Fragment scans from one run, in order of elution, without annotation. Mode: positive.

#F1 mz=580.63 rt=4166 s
282.330|16; 296.350|15; 300.337|100; 310.322|6; 324.397|9; 328.378|12; 342.359|14; 356.436|10; 370.372|9; 561.698|26; 562.656|61; 563.627|44

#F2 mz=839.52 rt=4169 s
280.280|3; 321.338|5; 333.242|5; 340.161|16; 341.056|7; 342.061|12; 363.430|4; 445.466|56; 447.513|59; 448.152|3; 463.430|100; 549.593|3; 600.456|4; 630.672|5; 654.678|36; 739.912|4; 762.651|22; 781.884|3; 792.574|47; 821.236|9; 822.109|83; 824.070|3

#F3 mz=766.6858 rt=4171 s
467.451|38; 481.473|2; 493.490|15; 495.491|65; 496.295|1; 507.496|4; 509.578|5; 521.499|100; 522.163|2; 523.472|8; 535.521|2; 549.518|25; 577.563|9; 625.599|1; 748.959|2; 749.764|13

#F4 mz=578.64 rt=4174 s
200.201|34; 294.315|63; 324.362|63; 560.613|100; 561.616|44

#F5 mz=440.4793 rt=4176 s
244.305|100; 313.052|4; 338.407|7; 384.423|69; 422.437|10; 423.388|7

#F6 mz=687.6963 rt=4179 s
95.085|46; 97.101|30; 109.101|61; 111.116|28; 113.059|13; 121.101|13; 123.116|65; 125.132|12; 135.116|11; 137.132|57; 141.091|10; 151.148|34; 155.106|13; 163.148|12; 165.127|15; 165.163|25; 179.143|12; 179.179|14; 183.137|23; 207.174|13; 669.689|23; 687.698|100

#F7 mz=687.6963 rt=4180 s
337.323|6; 351.376|6; 379.356|6; 393.431|8; 407.453|7; 421.487|7; 435.474|9; 449.504|8; 463.479|9; 477.473|9; 491.551|8; 505.546|9; 519.539|10; 533.584|9; 547.587|10; 561.634|9; 575.624|7; 589.681|6; 603.685|11; 617.707|6; 651.858|10; 669.771|100

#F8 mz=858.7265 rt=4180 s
184.045|100; 576.661|2; 594.552|1; 601.624|1; 602.551|1; 620.559|2; 673.768|1; 717.751|5; 784.938|1; 797.890|1; 798.866|3; 800.846|2; 802.745|2; 813.031|1; 823.000|2; 826.967|1; 839.994|7; 840.940|16; 841.841|6

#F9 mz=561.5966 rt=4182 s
123.159|8; 137.123|8; 165.189|12; 236.270|7; 264.308|10; 281.315|7; 292.276|39; 293.317|14; 295.335|8; 323.285|11; 337.391|8; 351.402|8; 379.429|9; 393.457|9; 407.485|8; 417.374|6; 418.402|14; 435.522|9; 505.601|8; 534.708|15; 543.649|82; 544.568|100

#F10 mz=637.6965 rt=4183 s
123.116|1; 135.081|1; 141.889|1; 259.205|9; 272.294|1; 282.317|1; 300.324|5; 301.327|3; 353.395|1; 356.385|1; 357.390|2; 366.304|1; 367.302|1; 396.320|1; 525.186|1; 549.609|1; 567.625|2; 581.242|3; 591.625|20; 619.641|2; 620.682|1; 637.700|100

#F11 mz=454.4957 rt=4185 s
216.231|14; 268.299|2; 282.315|61; 283.322|4; 284.330|37; 300.325|100; 410.471|3; 454.497|36

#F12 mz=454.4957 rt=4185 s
216.219|25; 268.317|1; 282.353|75; 283.330|34; 284.308|46; 284.992|1; 300.313|100; 342.385|1; 399.140|3; 410.465|9; 454.499|90

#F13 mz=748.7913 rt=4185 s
95.085|2; 97.100|2; 109.101|2; 111.116|2; 121.100|2; 123.116|3; 125.000|3; 137.133|2; 184.073|100; 185.076|4; 186.077|1; 385.274|4; 692.614|2; 730.773|3; 748.787|17

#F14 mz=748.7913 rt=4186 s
184.059|22; 364.250|13; 385.332|6; 464.435|2; 492.476|2; 605.708|2; 606.716|3; 607.679|6; 685.806|3; 688.784|6; 690.821|4; 692.760|8; 693.642|12; 702.844|4; 703.868|3; 704.814|2; 707.886|2; 712.830|8; 713.773|5; 716.826|5; 730.805|100; 731.794|40

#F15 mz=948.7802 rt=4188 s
463.410|21; 491.389|50; 493.413|99; 503.523|29; 507.400|45; 509.410|28; 601.589|100; 603.616|64; 743.612|20; 761.733|59; 763.617|57; 785.739|51; 789.732|38; 790.816|31; 791.822|40; 792.743|48; 802.800|23; 803.793|53; 913.864|24; 930.087|21; 931.090|38; 931.948|20

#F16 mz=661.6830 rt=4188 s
95.085|89; 97.101|64; 99.080|36; 107.085|19; 109.101|100; 111.116|63; 121.101|36; 123.116|99; 125.096|18; 125.132|20; 135.116|28; 137.132|48; 139.111|13; 149.132|38; 151.148|31; 154.121|21; 163.148|24; 167.143|25; 177.163|17; 352.357|23; 603.638|13; 643.674|46

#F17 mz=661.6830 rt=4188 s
191.113|1; 339.359|2; 340.413|2; 381.433|1; 405.437|1; 521.561|2; 561.705|2; 563.613|1; 577.635|3; 601.637|5; 603.675|16; 604.656|2; 605.657|4; 611.649|7; 619.660|5; 620.698|1; 625.645|11; 629.648|6; 633.723|2; 642.861|4; 643.690|100; 644.804|9

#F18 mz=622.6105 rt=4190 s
267.310|24; 298.350|17; 323.394|27; 370.365|84; 398.376|17; 591.697|40; 592.693|19; 604.718|100; 605.686|54

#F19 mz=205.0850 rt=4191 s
138.074|62; 149.132|87; 163.111|70; 205.088|100

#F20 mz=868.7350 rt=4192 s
201.175|1; 267.257|4; 285.239|8; 311.307|2; 313.355|2; 339.313|1; 521.513|3; 547.588|4; 549.535|100; 550.341|2; 569.519|8; 595.529|11; 597.563|13; 603.585|2; 623.580|7; 833.825|3; 851.234|5; 851.845|45

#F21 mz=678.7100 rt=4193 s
97.101|1; 111.116|1; 155.117|1; 170.141|1; 323.330|2; 336.362|1; 340.357|2; 350.377|1; 352.392|1; 354.372|20; 356.388|1; 368.387|4; 565.609|1; 660.699|17; 678.710|100

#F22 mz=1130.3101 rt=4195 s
267.080|3; 281.037|9; 282.083|4; 325.075|4; 340.994|12; 342.108|5; 342.999|5; 355.047|31; 356.079|14; 357.034|11; 358.901|3; 429.079|33; 430.070|18; 431.071|15; 503.180|5; 504.148|7; 505.117|6; 552.624|77; 577.066|3; 578.658|100; 1112.131|5; 1113.182|7

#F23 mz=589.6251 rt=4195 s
123.061|5; 137.168|7; 151.132|16; 193.157|11; 323.327|9; 337.323|8; 348.395|8; 351.388|8; 365.448|7; 379.333|12; 393.423|13; 407.413|9; 421.404|13; 435.442|12; 449.484|10; 463.488|12; 477.581|12; 491.512|8; 505.548|15; 519.529|11; 533.499|7; 571.608|100

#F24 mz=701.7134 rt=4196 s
267.201|6; 281.232|7; 295.264|7; 309.228|7; 323.333|9; 337.367|7; 351.304|7; 365.349|8; 379.369|6; 393.397|7; 407.450|7; 421.371|7; 435.520|7; 449.416|7; 463.448|7; 477.396|7; 519.584|7; 631.658|7; 645.596|7; 655.688|6; 665.746|10; 683.726|100

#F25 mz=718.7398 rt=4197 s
184.115|2; 532.652|1; 575.738|2; 577.559|7; 644.892|1; 658.956|1; 660.917|1; 662.912|7; 665.862|2; 672.854|2; 682.950|3; 683.898|9; 686.792|3; 700.163|3; 700.959|34; 701.829|100

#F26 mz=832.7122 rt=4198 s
184.083|100; 184.966|2; 355.008|1; 535.548|2; 547.647|1; 561.667|4; 573.625|1; 575.636|1; 594.706|3; 647.708|1; 649.793|1; 706.630|5; 797.077|2; 797.964|2; 813.925|3; 814.947|13; 815.970|9

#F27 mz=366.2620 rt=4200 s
96.039|29; 197.059|51; 204.018|28; 271.196|36; 328.078|29; 339.229|30; 366.266|100

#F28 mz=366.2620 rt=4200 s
95.071|8; 145.151|6; 170.181|12; 185.205|8; 226.182|11; 238.169|8; 253.224|8; 255.259|10; 265.304|10; 296.283|15; 307.199|6; 309.050|31; 310.352|7; 311.201|60; 321.199|9; 324.229|11; 324.973|6; 338.293|13; 339.339|19; 340.116|11; 348.268|100; 349.225|41

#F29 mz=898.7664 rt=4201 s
437.425|13; 439.442|15; 465.422|36; 467.396|62; 483.409|16; 495.497|5; 523.532|12; 549.509|7; 551.545|100; 579.627|9; 627.614|9; 693.698|6; 694.730|5; 711.008|5; 711.744|18; 721.750|16; 722.744|37; 740.715|9; 756.663|10; 864.710|13; 880.982|11; 881.874|13

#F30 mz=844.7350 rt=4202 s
184.050|5; 261.219|2; 311.362|2; 521.462|9; 545.475|26; 547.503|32; 549.496|31; 571.509|16; 573.516|58; 575.521|18; 577.524|3; 599.535|27; 601.548|8; 627.654|2; 659.607|11; 703.751|2; 784.868|1; 809.045|2; 809.783|16; 825.891|3; 827.142|25; 827.787|100

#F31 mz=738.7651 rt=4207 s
378.274|14; 439.434|12; 467.529|7; 521.494|6; 607.770|6; 613.779|6; 631.769|15; 647.786|6; 650.501|8; 655.717|14; 667.936|6; 673.861|17; 674.837|6; 675.839|19; 680.760|11; 682.774|13; 685.865|12; 687.774|8; 703.309|11; 703.924|23; 720.721|100; 721.761|38

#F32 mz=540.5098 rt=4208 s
522.261|100; 523.439|81

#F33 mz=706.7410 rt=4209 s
167.146|2; 184.076|3; 324.388|4; 351.421|1; 364.441|2; 366.411|1; 382.441|5; 436.485|2; 549.509|2; 613.809|2; 622.762|4; 632.789|3; 646.726|1; 648.823|2; 653.770|14; 660.883|2; 670.869|6; 671.799|100; 672.757|4; 674.761|1; 688.834|22; 689.775|34

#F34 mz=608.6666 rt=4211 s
125.137|2; 127.148|1; 139.126|4; 153.140|4; 155.155|1; 167.175|1; 300.368|8; 301.330|1; 352.435|2; 357.427|1; 370.432|36; 547.657|1; 552.468|1; 576.743|5; 590.086|5; 590.904|27; 591.714|100

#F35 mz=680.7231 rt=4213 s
158.175|6; 173.107|20; 201.155|74; 219.170|7; 323.390|24; 356.436|68; 357.410|14; 605.623|6; 624.752|18; 627.744|6; 645.819|13; 661.822|17; 662.847|61; 663.796|100

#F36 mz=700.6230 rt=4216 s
95.085|81; 97.099|66; 109.101|82; 111.116|77; 123.116|100; 125.133|51; 137.132|68; 143.017|52; 151.147|46; 188.206|42; 189.239|46; 237.243|51; 252.059|41; 254.939|50; 343.848|42; 435.097|43; 515.600|51; 558.842|42; 586.082|46; 645.522|49; 651.818|40; 682.679|81

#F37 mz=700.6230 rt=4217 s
681.960|3; 682.886|15; 683.611|100

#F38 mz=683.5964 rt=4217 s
105.000|1; 115.021|40; 132.138|3; 133.031|2; 135.080|1; 143.016|100; 161.026|7; 201.127|8; 202.130|4; 552.606|24; 566.622|2

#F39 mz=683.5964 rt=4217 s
143.014|3; 412.247|2; 413.303|100; 413.910|2; 431.305|10; 552.669|11; 665.713|1

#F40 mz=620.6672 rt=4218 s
312.384|56; 602.733|71; 603.716|100

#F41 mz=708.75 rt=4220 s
482.585|1; 615.638|1; 621.787|2; 623.667|2; 624.698|1; 634.868|2; 645.721|2; 646.766|1; 647.731|5; 648.723|1; 652.733|3; 653.662|3; 655.836|8; 662.936|3; 663.792|3; 671.780|1; 672.924|4; 673.782|66; 690.061|3; 690.804|24; 691.761|58; 708.755|100

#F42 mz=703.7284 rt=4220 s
184.056|7; 338.385|3; 395.385|2; 409.437|2; 423.368|3; 433.462|1; 479.408|2; 605.727|2; 619.685|3; 627.640|3; 629.794|2; 633.780|2; 643.682|4; 645.759|5; 647.658|6; 657.805|2; 659.556|2; 661.702|5; 667.736|17; 671.823|4; 685.708|100; 686.644|20

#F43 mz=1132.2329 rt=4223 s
297.036|1; 534.922|1; 552.782|100; 553.569|24; 562.745|1; 566.749|1; 580.769|96; 581.492|28

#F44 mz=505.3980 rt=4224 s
109.146|83; 123.124|98; 151.098|100; 179.160|90; 207.170|30; 235.280|35; 253.224|43; 281.216|44; 283.119|37; 323.397|31; 375.987|32; 393.430|36; 421.415|36; 435.479|35; 445.318|31; 447.489|39; 449.484|62; 463.270|38; 486.652|42; 488.585|65; 496.373|42; 497.061|43

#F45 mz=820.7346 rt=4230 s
521.478|54; 523.499|1; 535.504|1; 547.541|21; 549.514|100; 563.590|1; 575.514|36; 577.542|3; 603.540|4; 785.820|1; 803.734|21

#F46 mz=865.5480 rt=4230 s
291.308|1; 319.394|1; 333.387|1; 339.990|11; 375.326|1; 473.485|57; 491.479|100; 580.763|2; 808.695|2; 809.750|1; 846.956|4; 847.877|13; 848.545|11

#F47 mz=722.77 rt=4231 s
165.171|1; 312.347|2; 356.281|1; 381.313|1; 396.393|1; 591.599|1; 625.731|1; 643.681|3; 647.032|3; 647.707|11; 659.797|2; 661.639|3; 662.739|2; 664.675|1; 667.636|3; 669.699|17; 687.100|5; 687.771|56; 703.755|3; 704.946|33; 705.758|100; 722.765|35

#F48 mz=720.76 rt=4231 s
95.085|2; 97.100|5; 109.100|5; 111.079|2; 111.117|3; 121.100|2; 123.116|3; 134.144|2; 135.117|2; 151.105|2; 184.073|100; 192.146|2; 232.882|2; 237.217|2; 463.813|2; 464.481|7; 498.439|2; 625.388|2; 646.099|2; 685.722|2; 702.745|6; 717.900|2

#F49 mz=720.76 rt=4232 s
183.940|8; 255.202|4; 269.194|4; 283.270|4; 297.219|5; 311.214|5; 325.312|6; 339.402|5; 353.362|5; 381.347|5; 395.402|5; 409.450|5; 423.477|4; 437.419|5; 451.425|5; 465.500|4; 479.453|4; 667.758|4; 685.745|30; 701.972|7; 703.050|51; 703.774|100

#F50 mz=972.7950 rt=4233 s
269.220|2; 295.327|2; 311.240|3; 313.314|3; 339.338|8; 369.331|2; 387.400|3; 599.643|2; 623.596|7; 625.602|38; 627.631|58; 629.725|5; 647.672|2; 649.598|13; 651.637|69; 653.597|12; 673.629|24; 675.630|3; 699.630|6; 701.629|3; 937.937|7; 955.886|100

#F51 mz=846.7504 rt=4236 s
519.473|1; 521.494|1; 547.522|62; 548.224|1; 549.518|14; 573.569|7; 575.529|100; 576.189|2; 577.486|2; 601.559|10; 603.580|5; 811.796|3; 829.764|32

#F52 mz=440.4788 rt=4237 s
282.326|2; 286.320|2; 300.345|100; 328.347|68; 338.356|6; 356.408|71; 370.401|3; 384.381|5; 408.494|1

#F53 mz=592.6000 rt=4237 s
95.085|4; 97.101|2; 109.101|3; 111.116|1; 123.116|2; 254.284|2; 270.278|50; 280.299|1; 282.315|10; 298.309|90; 308.331|3; 309.333|2; 310.346|20; 326.341|100; 336.361|3; 338.377|9; 354.372|73; 382.403|10

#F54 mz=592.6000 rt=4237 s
254.303|2; 270.271|43; 298.305|83; 299.018|2; 308.379|8; 310.361|18; 324.394|1; 326.352|100; 327.020|3; 336.386|13; 338.386|10; 354.381|83; 355.072|2; 364.407|7; 382.415|20; 574.649|3

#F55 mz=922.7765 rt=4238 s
295.288|2; 311.282|2; 313.265|4; 339.325|3; 369.304|2; 549.504|2; 573.568|4; 575.565|37; 577.566|2; 597.554|2; 599.589|3; 601.554|24; 603.589|8; 621.587|2; 623.550|27; 625.550|11; 627.598|1; 649.589|7; 651.578|28; 677.600|2; 887.828|6; 905.837|100

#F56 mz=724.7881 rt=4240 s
361.373|3; 364.231|7; 395.479|1; 649.746|1; 669.603|3; 671.760|2; 688.250|2; 688.923|11; 689.773|20; 705.510|2; 706.786|100; 707.753|8; 724.783|17

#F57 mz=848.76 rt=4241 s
520.573|3; 523.542|3; 547.603|19; 548.570|59; 549.539|76; 550.569|37; 551.563|41; 573.598|7; 574.588|20; 575.605|50; 576.595|82; 577.590|100; 578.617|8; 579.645|9; 601.552|5; 602.603|21; 603.599|33; 604.655|4; 605.711|6; 813.861|15; 831.264|14; 831.888|97

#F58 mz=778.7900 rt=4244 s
285.222|11; 299.285|12; 313.249|14; 327.275|14; 341.217|15; 365.410|10; 369.321|17; 383.365|16; 390.319|14; 392.279|19; 393.384|10; 411.319|11; 705.865|11; 715.196|11; 715.824|100; 723.683|20; 742.964|16; 743.768|68; 746.952|11; 760.194|13; 760.813|44; 761.738|75

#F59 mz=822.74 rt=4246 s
521.510|8; 522.498|21; 523.459|32; 524.471|13; 525.461|12; 537.498|5; 547.437|5; 548.521|21; 549.515|69; 550.498|80; 551.476|100; 552.460|4; 553.502|4; 565.497|4; 576.545|16; 577.504|29; 578.571|7; 579.549|10; 766.743|4; 787.636|4; 804.827|8; 805.756|20

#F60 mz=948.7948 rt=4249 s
313.268|4; 339.318|3; 575.553|7; 599.527|7; 601.583|30; 602.549|2; 603.584|5; 623.555|6; 624.609|1; 625.593|15; 626.706|1; 627.613|20; 629.616|6; 649.587|22; 651.617|16; 653.608|2; 675.553|9; 677.608|9; 703.606|2; 913.839|8; 931.211|5; 931.867|100

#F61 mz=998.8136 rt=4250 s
293.174|2; 295.204|2; 311.220|4; 313.226|3; 339.268|7; 371.374|1; 389.382|2; 625.543|3; 647.563|2; 649.557|21; 651.580|63; 652.752|3; 653.620|100; 655.615|9; 675.575|4; 677.589|7; 679.586|3; 699.597|27; 701.635|2; 963.915|6; 981.225|12; 981.917|72

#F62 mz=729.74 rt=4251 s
379.352|7; 393.343|8; 407.378|7; 421.393|8; 435.401|8; 449.450|7; 463.476|7; 477.471|9; 491.493|8; 505.585|9; 519.550|10; 533.545|7; 547.550|7; 561.535|9; 575.602|7; 589.624|7; 603.612|9; 645.711|9; 659.704|6; 673.712|6; 693.733|11; 711.755|100

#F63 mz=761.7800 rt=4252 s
184.054|60; 185.130|8; 257.293|2; 509.606|2; 606.789|3; 620.705|4; 669.899|3; 685.810|3; 687.933|3; 701.884|6; 702.900|3; 703.919|4; 705.776|7; 707.916|4; 715.925|3; 725.889|23; 726.941|19; 727.928|5; 729.995|4; 743.073|11; 743.904|100; 744.885|67

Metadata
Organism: Homo sapiens
Mass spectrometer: LTQ Orbitrap Velos
Preparation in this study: MPLEx chloroform/methanol extraction, lipid (organic) phase analysed by LC-MS/MS on LTQ Orbitrap Velos, HSS T3 column, positive mode.
Method: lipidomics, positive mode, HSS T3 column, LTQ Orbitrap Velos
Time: 24 h
Material: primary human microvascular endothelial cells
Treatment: mock infection
Extract: MPLEx chloroform phase (lipids)
Dataset: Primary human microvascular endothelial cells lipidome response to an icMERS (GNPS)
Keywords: omics, lipidomics, MERS-CoV
